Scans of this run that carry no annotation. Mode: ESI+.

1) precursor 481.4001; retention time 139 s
'140.0717','10' '152.0707','2' '307.2933','4' '324.3239','2' '336.2875','2' '340.2929','6' '361.2361','2' '372.0930','3' '419.3707','3' '428.3468','3' '445.3764','9' '446.1254','3' '446.3665','34' '463.3884','39' '481.3988','100'

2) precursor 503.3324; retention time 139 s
'161.9600','5' '442.2516','15' '443.0158','23' '443.3647','15' '459.3344','16' '459.3645','100' '485.3106','16' '501.6740','33' '503.3309','33'

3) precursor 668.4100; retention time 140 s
'184.0758','100' '226.0906','5' '411.0445','29' '431.2485','8' '474.2754','24' '474.2950','24' '474.3123','24' '483.4013','16' '546.3611','17' '609.3270','36' '650.4098','83'

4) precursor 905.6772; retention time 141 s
'104.1065','5' '184.0722','16' '506.3530','5' '546.3552','25' '547.3649','7' '563.3181','5' '785.3275','8' '808.5571','13' '845.6190','100' '864.5778','4' '887.5176','28' '887.5670','18' '888.5371','9'

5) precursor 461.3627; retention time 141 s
'55.0567','5' '83.0870','8' '145.1021','4' '161.1306','23' '165.0911','24' '167.0684','4' '181.0826','12' '219.1358','5' '231.1421','9' '407.3355','15' '425.3357','36' '443.2763','5' '443.3490','85' '461.3593','100'

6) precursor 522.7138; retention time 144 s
'184.0729','100' '504.3369','35' '506.3642','27'

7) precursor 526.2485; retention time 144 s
'86.0978','6' '104.1082','27' '105.1124','9' '124.9998','7' '184.0731','100' '185.0771','39' '186.0771','22' '343.3114','5' '507.3622','10' '508.3655','42' '524.7141','5'

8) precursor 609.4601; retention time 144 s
'71.0797','1' '86.0986','15' '104.1066','2' '184.0705','10' '198.0867','1' '303.0840','2' '415.2095','11' '468.3351','2' '538.3863','7' '609.4608','100'

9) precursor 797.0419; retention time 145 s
'104.1084','5' '184.0739','5' '445.1375','1' '487.2775','3' '506.3620','7' '524.3697','15' '535.3646','3' '546.3526','12' '603.0311','1' '626.3220','1' '644.3090','1' '682.3340','1' '729.4163','1' '785.4330','4' '797.0370','100'

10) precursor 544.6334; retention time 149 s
'104.1089','19' '146.9859','6' '184.0743','4' '321.2200','11' '339.2909','19' '341.3074','5' '343.3144','5' '355.3189','4' '443.2186','6' '458.3577','6' '459.3642','18' '484.3051','5' '485.2595','100' '485.3010','78' '485.3487','13' '506.3583','12' '507.3591','17' '508.2935','5' '508.3753','19' '509.3702','7' '509.3801','8' '509.4390','5' '514.8260','8' '542.6324','5'

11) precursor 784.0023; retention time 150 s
'104.1076','7' '184.0728','7' '506.3544','4' '524.3691','100' '543.3437','8' '722.4244','6' '722.8923','16' '722.9172','6' '753.4330','16' '784.0010','21'

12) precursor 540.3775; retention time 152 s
'59.0639','12' '59.0715','5' '89.0591','3' '133.0861','11' '136.9367','8' '341.3122','14' '372.2212','10' '464.3121','6' '480.2107','15' '482.3239','41' '499.2549','2' '522.2041','3' '523.4107','10' '523.4278','13' '540.3719','100'

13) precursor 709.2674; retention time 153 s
'232.9831','4' '324.9093','13' '427.0119','100' '445.0227','8' '709.2654','72'

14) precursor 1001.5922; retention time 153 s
'482.3241','1' '600.3304','1' '613.2186','1' '613.2356','1' '643.2764','2' '656.2894','1' '659.2926','1' '667.3940','1' '879.4860','14' '895.5923','1' '897.5023','3' '897.5353','1' '915.5090','1' '940.5028','1' '940.5389','14' '941.5555','1' '958.5657','1' '983.5505','2' '983.5859','1' '983.6545','2' '998.4933','1' '1001.5846','100'

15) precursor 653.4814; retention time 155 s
'371.2269','43' '477.3509','8' '525.1765','6' '580.2274','6' '581.2414','40' '618.3779','8' '635.3129','8' '637.3088','100' '653.4746','27'

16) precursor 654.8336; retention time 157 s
'337.0237','7' '393.0863','6' '525.1807','20' '581.2429','68' '582.2465','9' '637.3054','100' '638.3105','30'

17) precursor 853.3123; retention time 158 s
'195.0352','7' '217.0175','35' '637.3053','11' '638.3107','5' '655.3397','3' '659.2885','72' '853.3135','100'

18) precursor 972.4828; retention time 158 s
'581.2424','19' '637.3052','100' '654.3318','28' '972.4835','15'

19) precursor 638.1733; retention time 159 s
'337.0239','12' '338.0272','5' '393.0854','9' '394.0888','6' '469.1181','4' '470.1218','5' '525.1802','15' '526.1840','28' '581.2432','29' '582.2463','100'

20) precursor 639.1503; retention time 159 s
'337.0237','10' '338.0254','8' '393.0838','6' '394.0893','8' '395.0898','4' '470.1206','6' '525.1802','6' '526.1818','24' '527.1854','24' '581.2444','8' '582.2465','65' '583.2487','100'

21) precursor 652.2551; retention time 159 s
'394.0899','14' '467.4020','8' '470.1125','12' '526.1854','16' '581.2374','9' '582.2422','19' '583.2602','100' '637.2971','43' '639.3098','14'

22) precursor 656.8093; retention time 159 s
'526.1851','5' '527.1845','8' '581.2418','7' '582.2446','9' '583.2487','41' '637.3015','22' '639.3112','100'

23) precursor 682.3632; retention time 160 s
'337.0239','1' '393.0835','1' '525.1827','3' '581.2399','17' '637.3052','26' '682.3630','100'

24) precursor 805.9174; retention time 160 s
'525.1871','17' '581.2407','41' '637.3082','100' '656.2748','26' '656.3132','5' '769.3745','7' '771.5261','5' '797.4062','43' '797.4464','9' '805.9203','60'

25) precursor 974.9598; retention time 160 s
'581.2432','20' '637.3056','100' '638.3070','12' '639.3132','11' '640.3153','5' '654.3315','15' '659.2867','79' '974.9527','80'

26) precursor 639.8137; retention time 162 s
'337.0251','7' '338.0282','9' '339.0306','6' '393.0865','5' '394.0916','8' '395.0914','6' '471.1269','5' '526.1833','13' '527.1853','26' '582.2466','23' '583.2495','100'

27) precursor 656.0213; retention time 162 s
'525.1818','4' '526.1832','9' '581.2430','10' '582.2451','41' '583.2491','16' '637.3055','16' '638.3088','100' '639.3110','62' '640.3135','13'

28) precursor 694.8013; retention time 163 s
'59.0661','6' '505.3525','5' '525.1752','13' '579.5355','100' '581.2408','47' '637.3047','98' '640.3143','6' '654.3526','10' '656.2857','26' '658.2734','8' '665.2772','6' '677.4481','7' '686.2890','32' '692.5793','5' '694.8029','55'

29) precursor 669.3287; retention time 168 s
'181.0235','3' '195.0363','5' '253.1922','1' '271.2035','2' '369.1805','7' '371.2172','2' '440.9775','7' '441.9937','8' '475.3988','5' '557.2068','12' '608.2010','1' '609.2608','6' '613.2516','3' '613.2747','11' '618.0018','7' '669.3333','100'

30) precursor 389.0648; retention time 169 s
'116.9684','32' '134.9785','4' '195.0359','100' '371.0546','17' '389.0648','5'

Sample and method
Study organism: Homo sapiens/Rattus norvegicus
Study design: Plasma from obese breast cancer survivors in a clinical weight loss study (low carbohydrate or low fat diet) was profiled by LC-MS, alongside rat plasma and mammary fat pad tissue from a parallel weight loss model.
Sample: method: QTOF positive mode
Dataset: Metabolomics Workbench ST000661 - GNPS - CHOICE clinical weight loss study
